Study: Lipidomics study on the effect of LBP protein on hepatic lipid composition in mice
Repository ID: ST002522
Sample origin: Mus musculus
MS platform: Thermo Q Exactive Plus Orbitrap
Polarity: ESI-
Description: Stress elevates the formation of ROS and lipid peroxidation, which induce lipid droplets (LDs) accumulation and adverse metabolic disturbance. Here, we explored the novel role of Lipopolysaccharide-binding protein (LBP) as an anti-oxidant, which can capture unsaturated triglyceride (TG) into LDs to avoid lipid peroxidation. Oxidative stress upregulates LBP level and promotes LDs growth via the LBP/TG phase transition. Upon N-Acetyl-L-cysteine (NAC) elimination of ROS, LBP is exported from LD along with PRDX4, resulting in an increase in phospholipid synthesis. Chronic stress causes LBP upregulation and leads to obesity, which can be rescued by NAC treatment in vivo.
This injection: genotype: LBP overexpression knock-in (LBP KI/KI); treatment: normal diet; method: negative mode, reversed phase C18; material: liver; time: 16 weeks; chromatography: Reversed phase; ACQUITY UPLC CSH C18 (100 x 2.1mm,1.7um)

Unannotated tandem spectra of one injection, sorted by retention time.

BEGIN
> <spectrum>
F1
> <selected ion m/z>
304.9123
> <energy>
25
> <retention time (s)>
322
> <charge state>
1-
m/e	rel. int.
130.9818	2.6
146.9375	2.6
146.9593	14.2
158.9768	9.0
174.9542	100.0
304.9138	3.8
END

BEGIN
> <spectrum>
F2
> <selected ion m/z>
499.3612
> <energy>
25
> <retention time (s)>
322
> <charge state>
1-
m/e	rel. int.
103.0210	9.6
125.0953	90.3
158.9753	8.4
174.9544	15.8
187.0955	45.7
226.9638	10.1
227.2794	8.9
243.1215	46.7
255.2315	100.0
261.1328	36.2
278.9120	14.5
294.8849	36.1
499.3603	41.3
END

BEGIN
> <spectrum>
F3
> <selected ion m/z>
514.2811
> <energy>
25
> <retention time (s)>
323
m/e	rel. int.
110.9351	2.3
144.8959	1.9
253.2517	2.1
256.2049	2.3
504.7685	2.1
514.2810	100.0
END

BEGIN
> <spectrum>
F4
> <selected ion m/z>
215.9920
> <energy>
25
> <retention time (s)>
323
m/e	rel. int.
125.8715	0.6
144.0072	2.4
157.8610	0.5
215.9915	100.0
END

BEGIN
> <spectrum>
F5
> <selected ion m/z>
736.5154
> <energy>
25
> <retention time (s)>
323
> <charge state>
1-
m/e	rel. int.
76.2801	2.2
81.8346	3.5
112.9839	2.9
136.4801	2.3
228.5717	3.4
264.2238	2.1
301.5487	3.9
736.5158	100.0
END

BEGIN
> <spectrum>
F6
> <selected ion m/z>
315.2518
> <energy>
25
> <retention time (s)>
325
m/e	rel. int.
112.9835	2.9
178.9460	1.5
214.9660	1.2
227.9001	3.4
246.9433	1.6
287.2204	2.0
297.2423	1.7
315.2516	100.0
END

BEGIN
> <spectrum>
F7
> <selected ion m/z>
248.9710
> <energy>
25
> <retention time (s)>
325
m/e	rel. int.
112.9838	99.4
136.9079	2.5
180.9105	38.2
198.9217	2.3
248.9714	100.0
END

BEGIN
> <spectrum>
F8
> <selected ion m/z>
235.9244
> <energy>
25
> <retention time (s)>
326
m/e	rel. int.
75.1387	2.9
76.0846	3.1
87.9234	8.4
103.9185	32.2
104.9264	3.5
142.2659	3.0
146.9363	6.4
165.4381	3.2
168.0260	100.0
180.0925	3.0
180.9639	2.8
190.9265	10.8
191.9170	4.2
226.9497	10.8
235.9257	3.7
END

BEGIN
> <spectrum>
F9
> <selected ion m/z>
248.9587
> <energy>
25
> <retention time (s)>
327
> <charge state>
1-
m/e	rel. int.
112.9838	100.0
136.9083	2.1
180.9105	36.4
180.9712	2.1
198.9213	2.3
END

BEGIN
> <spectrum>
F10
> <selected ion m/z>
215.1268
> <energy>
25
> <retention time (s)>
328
m/e	rel. int.
214.9580	0.7
215.0076	100.0
215.0466	0.6
215.0558	0.6
215.1262	0.9
END

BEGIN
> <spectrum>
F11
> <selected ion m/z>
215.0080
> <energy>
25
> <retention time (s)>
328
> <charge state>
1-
m/e	rel. int.
214.9578	0.8
215.0076	100.0
215.0467	0.6
215.0557	0.6
215.1254	0.6
END

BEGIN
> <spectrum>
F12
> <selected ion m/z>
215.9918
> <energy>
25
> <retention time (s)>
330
m/e	rel. int.
144.0072	2.4
215.9912	100.0
END

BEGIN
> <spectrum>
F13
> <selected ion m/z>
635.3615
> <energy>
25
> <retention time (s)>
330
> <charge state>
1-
m/e	rel. int.
126.9032	100.0
164.9254	6.6
171.8901	4.7
294.8834	15.1
430.8649	7.6
END

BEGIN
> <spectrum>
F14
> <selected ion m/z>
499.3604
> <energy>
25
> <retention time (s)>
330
m/e	rel. int.
93.1308	6.3
125.0952	73.5
158.9775	6.6
169.0850	7.8
174.9546	11.0
187.0950	42.9
204.9043	6.4
243.1222	37.8
250.8956	9.3
255.2309	100.0
261.1324	52.7
272.3178	7.4
294.8881	30.4
304.9783	6.4
499.3622	56.0
END

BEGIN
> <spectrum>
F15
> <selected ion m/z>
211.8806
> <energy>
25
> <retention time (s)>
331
m/e	rel. int.
126.9030	100.0
211.8805	23.1
END

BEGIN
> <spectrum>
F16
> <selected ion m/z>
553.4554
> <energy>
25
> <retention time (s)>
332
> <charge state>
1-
m/e	rel. int.
139.0509	75.9
162.1374	63.7
170.1167	100.0
518.2492	78.5
END

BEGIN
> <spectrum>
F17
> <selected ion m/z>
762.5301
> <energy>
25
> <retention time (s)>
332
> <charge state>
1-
m/e	rel. int.
80.0073	3.8
112.9843	5.3
146.0273	3.2
355.6701	4.0
527.1296	4.0
762.5298	100.0
END

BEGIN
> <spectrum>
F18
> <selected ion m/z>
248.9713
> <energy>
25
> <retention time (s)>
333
m/e	rel. int.
112.9838	75.1
136.9090	1.7
180.9105	28.5
180.9709	1.6
248.9713	100.0
END

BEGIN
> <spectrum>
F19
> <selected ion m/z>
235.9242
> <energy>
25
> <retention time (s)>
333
m/e	rel. int.
75.9116	2.9
77.9226	2.7
82.4749	2.6
87.9235	4.1
96.2886	3.3
103.9185	31.0
106.9420	3.8
123.9450	3.6
146.9371	9.4
168.0258	100.0
169.0275	3.8
190.9271	12.9
191.9169	7.0
217.9284	3.9
229.4721	4.7
235.9238	3.4
END

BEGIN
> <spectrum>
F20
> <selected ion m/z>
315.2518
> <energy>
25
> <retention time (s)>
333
m/e	rel. int.
112.9840	1.7
178.8956	2.0
178.9438	2.4
205.9104	1.6
227.9064	3.2
246.9431	3.9
259.1264	1.3
287.2203	3.7
297.3118	1.8
313.2334	1.5
315.2515	100.0
END

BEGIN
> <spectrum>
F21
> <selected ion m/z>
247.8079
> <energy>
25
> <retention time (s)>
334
m/e	rel. int.
165.9321	3.0
174.0834	3.4
227.0046	7.6
227.0281	5.5
247.8076	100.0
END

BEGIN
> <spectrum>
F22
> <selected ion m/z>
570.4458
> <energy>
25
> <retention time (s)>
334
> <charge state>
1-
m/e	rel. int.
82.9628	34.4
110.9293	39.5
195.2112	34.2
230.0003	43.0
297.9841	100.0
433.8997	36.4
END

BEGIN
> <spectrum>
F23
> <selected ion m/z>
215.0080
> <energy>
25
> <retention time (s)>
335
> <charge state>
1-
m/e	rel. int.
214.9582	0.7
215.0079	100.0
215.0470	0.6
215.0560	0.7
215.1268	0.5
END

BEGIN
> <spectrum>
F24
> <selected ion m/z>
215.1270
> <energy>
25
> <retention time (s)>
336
m/e	rel. int.
214.9593	0.7
214.9689	0.5
215.0078	100.0
215.0467	0.6
215.0572	0.8
215.1258	0.6
END

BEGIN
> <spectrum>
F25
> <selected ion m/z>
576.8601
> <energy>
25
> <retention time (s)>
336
m/e	rel. int.
78.8917	11.7
174.9540	23.6
192.0741	12.0
251.2747	13.9
285.2915	11.7
294.3299	11.7
304.9120	100.0
454.9789	11.9
481.4333	13.5
END

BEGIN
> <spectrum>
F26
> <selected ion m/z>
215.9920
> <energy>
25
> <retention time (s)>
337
m/e	rel. int.
144.0074	2.3
215.9913	100.0
END

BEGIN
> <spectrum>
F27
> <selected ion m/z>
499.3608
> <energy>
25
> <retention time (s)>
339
m/e	rel. int.
81.9795	6.2
83.0813	6.0
125.0954	73.5
169.0829	6.8
174.9538	10.0
187.0957	44.9
243.1215	34.7
250.8940	9.1
255.2308	100.0
261.1320	42.5
294.8873	36.0
362.8787	6.6
499.3613	33.8
END

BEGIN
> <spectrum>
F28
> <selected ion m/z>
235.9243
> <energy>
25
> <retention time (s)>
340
m/e	rel. int.
87.9237	5.7
103.9184	32.8
110.9371	2.9
123.9443	6.0
146.9371	10.2
168.0259	100.0
189.2443	3.5
190.9267	5.9
END

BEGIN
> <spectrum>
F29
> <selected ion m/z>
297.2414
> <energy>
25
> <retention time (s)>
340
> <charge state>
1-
m/e	rel. int.
78.1018	1.7
92.9261	2.2
102.9545	2.6
160.9740	7.9
166.9216	3.9
229.9194	2.4
239.0245	1.8
253.1799	2.3
253.2126	2.6
279.1926	2.8
297.2409	100.0
END

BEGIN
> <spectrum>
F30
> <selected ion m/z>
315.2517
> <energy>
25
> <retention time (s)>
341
m/e	rel. int.
80.0683	1.4
94.9325	1.3
112.9839	2.8
178.9467	2.7
184.0673	1.3
246.8825	2.4
246.9431	4.2
287.2213	2.5
297.2448	1.6
315.2516	100.0
END

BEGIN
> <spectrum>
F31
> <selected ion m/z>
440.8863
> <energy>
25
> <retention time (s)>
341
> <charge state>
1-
m/e	rel. int.
158.9759	6.7
174.9541	87.5
226.9440	9.1
226.9702	8.6
304.8730	8.6
304.9115	100.0
333.1644	4.6
END

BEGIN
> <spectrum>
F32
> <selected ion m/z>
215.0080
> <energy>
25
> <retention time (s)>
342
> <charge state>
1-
m/e	rel. int.
214.9593	0.6
215.0079	100.0
215.0468	0.6
215.0569	0.9
215.1258	0.7
END

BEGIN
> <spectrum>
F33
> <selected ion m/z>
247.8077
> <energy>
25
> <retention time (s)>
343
m/e	rel. int.
110.9329	3.3
174.0831	2.9
180.0331	3.4
247.8078	100.0
END

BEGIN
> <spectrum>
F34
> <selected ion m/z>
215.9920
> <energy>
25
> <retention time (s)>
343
m/e	rel. int.
144.0069	2.1
215.9914	100.0
END

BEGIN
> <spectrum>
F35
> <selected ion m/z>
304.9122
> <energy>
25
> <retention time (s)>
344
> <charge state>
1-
m/e	rel. int.
146.9591	18.1
158.9764	3.7
174.9541	100.0
304.9101	3.5
END

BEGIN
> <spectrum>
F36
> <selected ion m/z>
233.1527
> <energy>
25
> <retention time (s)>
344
m/e	rel. int.
77.0836	3.2
97.0639	16.3
100.9240	5.6
116.9193	6.6
136.9307	12.3
159.0643	45.4
164.9239	49.9
165.0386	7.5
186.9452	3.5
188.9411	8.7
233.1528	100.0
END

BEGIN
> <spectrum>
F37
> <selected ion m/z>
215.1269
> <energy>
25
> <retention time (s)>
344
m/e	rel. int.
214.9691	0.5
215.0078	100.0
215.0470	0.5
215.0571	1.0
215.1254	0.6
END

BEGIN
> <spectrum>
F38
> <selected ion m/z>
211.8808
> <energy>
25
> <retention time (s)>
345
m/e	rel. int.
126.9031	100.0
154.0599	2.3
211.8806	22.1
END

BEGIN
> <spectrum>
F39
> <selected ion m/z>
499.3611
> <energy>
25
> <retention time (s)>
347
m/e	rel. int.
97.0639	7.9
125.0954	75.6
158.9761	11.7
174.9544	17.5
187.0958	45.9
214.9260	7.5
223.2624	6.7
226.8055	7.1
226.9632	9.3
243.1223	35.2
255.2316	100.0
261.1328	46.4
294.8875	37.5
304.9091	9.2
454.4144	8.1
499.3597	40.3
END

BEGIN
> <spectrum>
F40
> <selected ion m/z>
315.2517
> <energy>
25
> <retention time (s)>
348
m/e	rel. int.
112.9838	3.7
156.8292	1.4
166.9662	1.2
178.8959	1.4
178.9560	2.5
246.9441	2.8
287.2207	3.1
296.3573	1.3
315.2519	100.0
END

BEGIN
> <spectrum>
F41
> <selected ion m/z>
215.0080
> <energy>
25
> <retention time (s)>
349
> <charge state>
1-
m/e	rel. int.
214.9585	0.6
215.0079	100.0
215.0469	0.7
215.0566	0.9
215.1246	0.5
END

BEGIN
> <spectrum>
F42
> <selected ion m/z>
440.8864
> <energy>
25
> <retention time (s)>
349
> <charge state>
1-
m/e	rel. int.
158.9770	11.5
174.9542	93.1
226.9461	10.2
226.9693	10.3
276.9182	6.2
304.9122	100.0
414.3147	5.1
END

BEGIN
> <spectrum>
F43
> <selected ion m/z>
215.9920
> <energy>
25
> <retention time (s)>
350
m/e	rel. int.
144.0069	2.4
215.9915	100.0
END

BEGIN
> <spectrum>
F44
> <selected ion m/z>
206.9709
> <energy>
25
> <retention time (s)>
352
m/e	rel. int.
118.9913	16.2
121.0276	2.9
138.9999	3.6
162.9810	100.0
164.8937	2.2
206.9709	42.3
END

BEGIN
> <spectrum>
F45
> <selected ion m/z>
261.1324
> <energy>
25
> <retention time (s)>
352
m/e	rel. int.
79.8754	3.4
90.9319	5.4
125.0953	42.9
126.9038	11.8
146.9215	4.0
147.9132	3.1
159.0654	4.1
168.0376	3.3
176.8986	4.4
187.0957	100.0
214.9248	14.7
216.9425	4.1
261.1323	49.4
END

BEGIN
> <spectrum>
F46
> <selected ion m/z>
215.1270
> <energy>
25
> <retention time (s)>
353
m/e	rel. int.
214.9590	0.8
214.9689	0.5
215.0078	100.0
215.0466	0.6
215.0570	0.6
215.1259	0.6
END

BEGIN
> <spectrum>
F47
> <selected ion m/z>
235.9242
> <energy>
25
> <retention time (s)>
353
m/e	rel. int.
87.9232	7.7
93.3641	3.4
103.9185	37.5
123.9445	7.5
124.9577	3.1
126.2185	3.3
146.9373	7.2
151.0246	5.5
168.0259	100.0
190.9259	8.8
191.9177	5.0
207.0167	3.3
220.0675	3.3
227.4307	6.8
227.4520	4.3
235.9215	5.0
END

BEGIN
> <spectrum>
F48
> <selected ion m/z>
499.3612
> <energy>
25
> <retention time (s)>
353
m/e	rel. int.
125.0953	99.0
158.9762	24.8
174.9541	17.2
177.0231	7.6
187.0953	49.7
226.9652	12.8
229.1055	9.3
243.1216	50.4
250.8958	11.8
255.2310	100.0
261.1321	55.2
294.8862	42.3
304.9122	12.1
436.4330	6.5
471.3570	6.5
499.3621	51.1
END

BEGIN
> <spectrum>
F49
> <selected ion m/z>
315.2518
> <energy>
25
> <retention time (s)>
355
m/e	rel. int.
112.9838	4.6
153.0599	1.3
178.8958	1.5
178.9450	2.7
178.9586	1.8
246.9432	2.3
287.2221	2.5
297.2435	2.1
315.2518	100.0
END

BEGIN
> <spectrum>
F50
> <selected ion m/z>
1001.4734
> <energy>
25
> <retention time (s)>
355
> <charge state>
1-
m/e	rel. int.
112.9834	9.0
118.9252	5.8
152.9943	6.2
283.2398	29.1
327.2307	100.0
327.2705	10.9
522.7110	5.6
758.4890	6.6
865.4955	50.2
END

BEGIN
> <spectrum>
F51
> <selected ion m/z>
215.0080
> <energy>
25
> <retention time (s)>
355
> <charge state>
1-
m/e	rel. int.
214.9589	0.6
215.0078	100.0
215.0469	0.6
215.0566	0.9
215.1269	0.6
END

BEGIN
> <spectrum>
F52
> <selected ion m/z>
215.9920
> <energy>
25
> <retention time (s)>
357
m/e	rel. int.
144.0070	2.1
215.9919	100.0
END

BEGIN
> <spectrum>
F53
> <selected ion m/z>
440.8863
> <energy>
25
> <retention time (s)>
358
m/e	rel. int.
112.9335	8.2
148.8363	7.0
156.1583	6.9
158.9771	13.9
174.9543	100.0
304.9117	97.0
END

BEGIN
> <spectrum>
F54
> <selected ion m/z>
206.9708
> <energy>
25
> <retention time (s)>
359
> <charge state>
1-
m/e	rel. int.
118.9913	16.4
121.0276	2.4
139.0001	4.3
161.0434	2.6
162.9810	100.0
206.9709	49.7
END

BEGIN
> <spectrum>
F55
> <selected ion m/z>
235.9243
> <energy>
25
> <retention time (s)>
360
m/e	rel. int.
84.0521	3.2
87.9235	10.5
103.9184	37.5
105.2488	3.6
105.9344	4.1
110.9334	3.4
120.7936	3.8
123.9450	5.3
146.9371	5.5
168.0258	100.0
190.9260	10.4
191.9173	4.1
193.7534	3.5
205.7689	3.3
217.9294	5.1
END

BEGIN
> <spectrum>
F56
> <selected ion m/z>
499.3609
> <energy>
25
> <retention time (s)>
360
m/e	rel. int.
97.0647	8.1
125.0953	100.0
144.0776	6.6
158.9764	23.3
169.0121	7.5
174.9539	15.7
187.0957	46.8
226.9642	13.7
228.8777	6.8
243.1226	37.8
250.8961	11.9
255.2309	88.6
261.1324	45.2
294.8853	42.4
304.9112	11.9
362.8761	11.1
499.3604	31.3
END

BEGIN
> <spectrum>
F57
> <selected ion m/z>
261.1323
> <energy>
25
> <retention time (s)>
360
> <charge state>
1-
m/e	rel. int.
108.9793	3.1
110.9320	4.6
125.0953	36.2
126.9033	14.8
159.0086	3.8
176.8990	4.7
187.0956	100.0
214.9245	12.7
227.7727	8.7
261.1326	44.9
END

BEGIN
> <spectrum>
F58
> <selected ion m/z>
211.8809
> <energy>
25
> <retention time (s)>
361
m/e	rel. int.
126.9032	100.0
154.0609	2.4
183.9520	2.2
211.8809	21.1
END

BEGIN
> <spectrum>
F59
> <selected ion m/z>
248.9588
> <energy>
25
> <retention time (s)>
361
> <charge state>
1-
m/e	rel. int.
112.9838	100.0
136.9083	3.2
180.9103	31.2
END

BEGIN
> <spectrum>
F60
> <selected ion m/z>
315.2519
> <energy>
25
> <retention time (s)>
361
m/e	rel. int.
112.9840	4.0
146.0434	1.7
148.0345	1.1
168.0372	1.4
178.8960	1.6
178.9457	2.4
178.9567	1.4
244.8806	1.5
246.8837	1.9
246.9428	4.2
287.2191	3.5
297.2416	2.2
315.2515	100.0
END

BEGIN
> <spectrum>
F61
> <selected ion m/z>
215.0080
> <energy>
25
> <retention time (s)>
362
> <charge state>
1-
m/e	rel. int.
214.9595	0.6
214.9689	0.5
215.0079	100.0
215.0467	0.6
215.0575	0.8
215.1263	0.7
END

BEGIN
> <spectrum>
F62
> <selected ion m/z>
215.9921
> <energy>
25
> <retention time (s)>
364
m/e	rel. int.
144.0071	2.3
215.9914	100.0
END

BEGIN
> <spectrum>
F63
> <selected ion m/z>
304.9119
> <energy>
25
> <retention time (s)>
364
m/e	rel. int.
146.9592	17.5
158.9769	4.8
174.9542	100.0
304.9117	3.6
END

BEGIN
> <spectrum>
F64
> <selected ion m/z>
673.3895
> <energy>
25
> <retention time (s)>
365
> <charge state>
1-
m/e	rel. int.
75.0067	4.0
85.0278	3.3
95.0126	3.5
99.0068	3.8
110.9383	3.4
112.9839	8.5
113.0224	16.2
171.0602	2.9
174.9541	3.1
175.0229	4.5
176.9444	3.4
332.8555	5.5
424.9769	3.2
429.3700	4.7
555.9805	3.0
605.4033	100.0
613.4698	3.0
673.3849	9.1
END

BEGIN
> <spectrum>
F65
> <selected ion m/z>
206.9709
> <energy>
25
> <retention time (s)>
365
m/e	rel. int.
118.9911	15.3
121.0278	2.5
139.0002	3.2
161.0442	2.3
162.9810	100.0
206.9708	47.1
END

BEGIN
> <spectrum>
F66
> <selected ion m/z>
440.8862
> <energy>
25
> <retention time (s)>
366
m/e	rel. int.
158.9771	11.6
163.2042	5.4
174.9542	85.9
226.9454	9.7
226.9717	10.5
242.9406	5.6
258.0561	5.6
304.9116	100.0
390.0529	5.3
END

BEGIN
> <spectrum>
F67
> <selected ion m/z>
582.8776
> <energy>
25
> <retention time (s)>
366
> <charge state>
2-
m/e	rel. int.
78.2903	15.2
173.6573	12.6
174.9538	74.5
239.8933	15.5
242.9417	100.0
310.9307	38.2
362.8784	14.9
378.8581	20.2
378.9198	20.8
446.8368	20.4
514.2795	17.3
END

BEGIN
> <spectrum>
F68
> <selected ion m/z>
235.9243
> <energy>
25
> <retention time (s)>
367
m/e	rel. int.
87.9235	7.4
103.9186	29.4
105.9339	3.7
110.9334	3.6
113.0271	2.9
123.9447	6.3
146.9372	11.6
168.0260	100.0
190.9265	8.8
191.9166	4.4
214.4171	3.2
227.8731	3.1
229.3922	6.0
END

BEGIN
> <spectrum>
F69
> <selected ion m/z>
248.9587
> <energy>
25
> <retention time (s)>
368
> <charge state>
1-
m/e	rel. int.
112.9838	100.0
136.9076	2.1
180.9105	30.7
END

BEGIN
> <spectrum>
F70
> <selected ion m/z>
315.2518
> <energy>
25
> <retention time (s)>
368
m/e	rel. int.
112.9841	3.4
154.0280	1.4
178.8962	1.6
178.9457	1.6
178.9568	2.0
246.8829	2.5
246.9433	3.2
287.2200	2.3
297.2411	1.5
315.2518	100.0
END

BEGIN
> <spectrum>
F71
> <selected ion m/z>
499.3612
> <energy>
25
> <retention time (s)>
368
m/e	rel. int.
110.9389	9.3
125.0953	100.0
158.9763	17.7
174.9538	22.8
187.0956	46.5
226.9644	18.1
243.1220	43.4
250.8963	11.1
255.2309	96.6
261.1319	48.6
294.8862	42.8
304.9111	9.3
499.3628	47.1
END

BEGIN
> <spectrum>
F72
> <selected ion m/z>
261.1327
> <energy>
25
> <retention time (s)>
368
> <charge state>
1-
m/e	rel. int.
89.1147	3.4
90.9323	4.7
110.9317	4.6
125.0954	47.1
126.9036	11.6
133.1039	4.1
146.9222	4.1
187.0957	100.0
214.9253	14.3
216.9412	6.4
232.9351	5.2
261.1331	55.8
END

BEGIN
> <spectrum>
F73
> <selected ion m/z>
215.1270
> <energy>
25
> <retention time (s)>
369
m/e	rel. int.
214.9593	0.6
214.9691	0.5
215.0078	100.0
215.0469	0.6
215.0571	0.9
215.1256	0.5
END

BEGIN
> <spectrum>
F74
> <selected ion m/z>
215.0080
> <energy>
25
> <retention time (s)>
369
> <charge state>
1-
m/e	rel. int.
215.0079	100.0
215.0467	0.6
215.0571	0.9
215.1260	0.6
END
